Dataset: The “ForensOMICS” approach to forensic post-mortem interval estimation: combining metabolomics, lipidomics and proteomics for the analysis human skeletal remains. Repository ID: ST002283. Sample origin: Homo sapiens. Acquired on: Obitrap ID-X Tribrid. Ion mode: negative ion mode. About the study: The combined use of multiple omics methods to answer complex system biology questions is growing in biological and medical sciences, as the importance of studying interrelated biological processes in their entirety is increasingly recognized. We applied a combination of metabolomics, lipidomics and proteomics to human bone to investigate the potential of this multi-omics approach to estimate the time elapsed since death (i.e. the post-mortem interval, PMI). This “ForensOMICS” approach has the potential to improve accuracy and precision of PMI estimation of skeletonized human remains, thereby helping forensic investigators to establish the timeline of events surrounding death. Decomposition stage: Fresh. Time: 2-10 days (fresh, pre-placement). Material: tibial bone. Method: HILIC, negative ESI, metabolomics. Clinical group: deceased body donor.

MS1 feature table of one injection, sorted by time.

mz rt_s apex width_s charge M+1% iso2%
786.571 496 5.6e4 7 - - -
965.612 496 5.3e4 6 1 94 -
787.567 496 5.3e4 14 - - -
826.565 496 5.2e4 5 - - -
1082.868 496 5.2e4 4 - - -
693.537 496 5.2e4 12 - - -
650.546 496 4.5e4 5 - - -
959.597 496 4.2e4 4 1 92 -
687.430 496 4.3e4 21 - - -
968.575 497 1.4e5 6 - - -
881.631 497 1.1e5 15 - - -
901.638 497 1.0e5 7 1 53 -
827.639 497 9.4e4 8 1 60 -
1029.538 497 9.0e4 6 1 75 -
954.710 497 7.3e4 5 - - -
905.563 497 7.3e4 4 - - -
757.560 497 5.1e4 11 - - -
849.641 497 5.0e4 13 - - -
1098.887 497 4.4e4 5 - - -
851.622 497 2.2e5 7 - - -
861.579 497 1.4e5 5 1 56 -
967.568 497 1.2e5 5 - - -
939.600 497 1.1e5 6 1 56 -
770.621 497 8.1e4 10 - - -
877.589 497 7.6e4 6 1 87 -
875.659 497 5.2e4 19 - - -
941.666 497 5.1e4 14 - - -
1107.879 497 5.1e4 5 - - -
905.629 497 4.9e4 8 - - -
961.551 498 1.7e5 6 - - -
962.557 498 1.6e5 6 1 41 -
781.579 498 1.2e5 5 1 42 -
743.599 498 1.2e5 4 1 26 -
948.657 498 1.2e5 5 1 52 32
933.583 498 9.5e4 5 1 57 -
973.550 498 4.2e4 12 - - -
823.590 499 1.6e5 5 - - -
821.567 499 1.6e5 6 1 83 -
757.677 499 1.5e5 5 - - -
1062.742 499 1.2e5 7 1 77 -
1097.884 499 1.2e5 6 - - -
1167.919 499 1.1e5 6 - - -
793.597 499 9.7e4 5 - - -
909.703 499 8.8e4 7 1 53 -
758.668 499 7.4e4 4 - - -
763.341 499 5.0e4 5 - - -
969.580 499 4.8e4 6 - - -
1169.924 499 5.9e4 13 - - -
926.653 499 5.4e4 7 - - -
827.601 500 1.3e5 7 - - -
949.661 500 7.6e4 5 - - -
845.628 500 2.0e5 6 1 77 60
891.690 500 1.9e5 5 1 76 -
985.613 500 1.5e5 6 1 55 -
795.633 500 1.5e5 6 1 46 -
849.604 500 1.1e5 3 - - -
824.594 500 9.1e4 5 - - -
979.775 500 5.9e4 7 - - -
1064.745 500 5.6e4 5 - - -
976.680 500 5.6e4 5 - - -
690.390 500 4.7e4 15 - - -
475.405 500 4.2e4 3 - - -
1122.898 501 2.0e5 4 - - -
789.553 501 1.2e5 5 - - -
793.635 501 1.1e5 6 - - -
848.628 501 1.1e5 7 - - -
1193.935 501 9.8e4 5 1 101 -
974.674 501 8.1e4 5 - - -
1053.600 501 7.7e4 4 - - -
903.605 501 6.9e4 6 - - -
1046.713 501 6.0e4 10 - - -
1059.618 501 4.7e4 6 - - -
929.703 501 1.1e5 16 1 81 -
783.390 501 7.0e4 6 - - -
828.603 501 7.0e4 6 - - -
795.930 501 6.8e4 11 - - -
884.648 501 5.6e4 13 - - -
834.653 501 4.4e4 8 - - -
796.944 501 4.4e4 12 - - -
975.676 502 8.6e4 10 - - -
936.721 502 7.0e4 7 - - -
709.560 503 1.6e5 6 - - -
1059.729 503 1.2e5 10 1 74 -
819.612 503 7.7e4 4 1 65 -
1088.758 503 7.6e4 6 1 91 -
611.487 503 4.7e4 6 - - -
850.607 503 4.3e4 8 - - -
985.693 503 1.0e5 27 - - -
965.613 503 9.1e4 3 1 56 -
873.567 503 7.2e4 3 - - -
959.598 503 6.8e4 7 1 67 -
813.606 503 6.5e4 3 - - -
1027.587 503 4.3e4 3 - - -
881.670 504 6.0e4 18 - - -
1016.744 504 4.6e4 5 - - -
1003.779 504 4.4e4 2 - - -
627.474 504 1.8e5 5 1 47 41
655.495 504 1.5e5 6 1 35 -
637.503 504 1.3e5 7 1 36 -
855.614 504 7.9e4 5 - - -
1184.954 504 7.2e4 4 - - -
1069.864 504 6.6e4 3 1 75 -
514.892 504 5.0e4 3 - - -
769.613 505 1.5e5 2 - - -
1168.922 505 1.3e5 3 - - -
882.630 505 9.8e4 8 - - -
654.495 505 9.4e4 5 - - -
760.579 505 8.6e4 7 - - -
1020.698 505 8.3e4 9 - - -
1017.760 505 7.4e4 8 - - -
996.704 505 7.3e4 15 - - -
986.696 505 6.8e4 31 - - -
867.549 505 5.4e4 5 - - -
876.661 505 4.7e4 10 - - -
961.551 505 1.8e5 5 1 65 -
773.566 505 4.9e4 5 - - -
681.509 506 2.1e5 10 - - -
1023.730 506 1.2e5 33 - - -
967.568 506 1.0e5 5 - - -
908.725 506 9.6e4 10 - - -
929.683 506 9.2e4 8 - - -
1029.539 506 7.9e4 7 - - -
948.660 506 7.1e4 6 - - -
877.589 506 7.1e4 5 - - -
1097.524 506 6.1e4 5 - - -
633.342 506 4.6e4 6 - - -
821.565 507 1.5e5 5 1 65 31
598.540 507 1.4e5 5 1 55 -
889.551 507 5.6e4 4 1 48 -
887.668 507 5.3e4 6 - - -
899.706 507 1.5e5 6 1 25 -
861.577 507 8.1e4 5 - - -
755.544 507 5.3e4 13 - - -
649.370 507 4.8e4 16 - - -
568.529 508 1.4e5 4 1 41 -
509.350 508 5.7e4 5 - - -
1121.896 508 2.5e5 5 1 87 36
955.702 508 2.3e5 43 1 81 -
907.721 508 2.2e5 10 - - -
987.567 508 1.4e5 6 1 64 -
847.664 508 1.2e5 6 1 61 -
757.560 508 1.2e5 6 1 38 -
887.593 508 8.0e4 5 - - -
1001.689 508 7.7e4 7 - - -
1088.758 508 6.7e4 5 - - -
994.587 508 5.8e4 6 - - -
874.602 508 5.6e4 9 - - -
904.607 508 5.2e4 11 - - -
847.579 509 1.6e5 5 1 81 31
1034.718 509 1.2e5 15 - - -
842.654 509 1.1e5 5 - - -
682.512 509 1.0e5 9 1 31 -
1055.553 509 8.1e4 6 1 68 -
783.384 509 5.1e4 5 - - -
915.566 509 4.3e4 13 - - -
612.591 509 6.1e4 4 - - -
993.584 510 1.2e5 5 - - -
1002.695 510 5.5e4 41 - - -
1037.695 510 4.9e4 5 - - -
885.656 510 4.5e4 16 - - -
877.640 511 2.5e5 3 - - -
841.651 511 1.5e5 6 - - -
813.606 511 6.8e4 3 1 49 -
754.548 511 5.9e4 43 - - -
733.551 511 5.8e4 9 - - -
832.660 512 1.3e5 5 - - -
883.642 512 1.0e5 27 1 50 -
920.718 512 7.4e4 3 - - -
653.582 512 7.2e4 5 1 44 -
680.510 512 6.5e4 8 - - -
1024.734 512 6.4e4 36 - - -
780.564 512 4.9e4 16 - - -
1003.705 512 1.8e5 27 - - -
653.490 512 1.4e5 6 - - -
977.689 512 1.2e5 29 - - -
929.701 512 7.2e4 6 1 64 -
899.642 512 4.3e4 3 - - -
800.623 513 1.3e5 5 - - -
1076.840 513 5.2e4 10 - - -
767.578 513 4.9e4 21 1 55 -
960.756 514 2.5e5 18 - - -
801.625 514 1.4e5 5 - - -
663.518 514 9.6e4 6 1 66 -
564.532 514 7.9e4 5 1 37 -
958.705 514 4.9e4 6 - - -
684.423 514 2.6e5 70 - - -
707.526 514 1.6e5 5 1 62 -
953.685 514 1.4e5 25 1 67 -
1029.720 514 1.3e5 35 - - -
852.656 514 1.1e5 8 - - -
759.575 514 1.1e5 8 - - -
1011.708 514 8.9e4 8 1 56 -
978.691 514 8.9e4 15 - - -
674.462 514 8.8e4 6 1 55 -
704.547 514 8.2e4 4 - - -
643.374 514 7.8e4 51 - - -
887.668 514 5.9e4 10 1 55 -
900.709 514 5.2e4 6 - - -
875.619 514 5.0e4 10 - - -
911.677 515 2.4e5 22 1 64 -
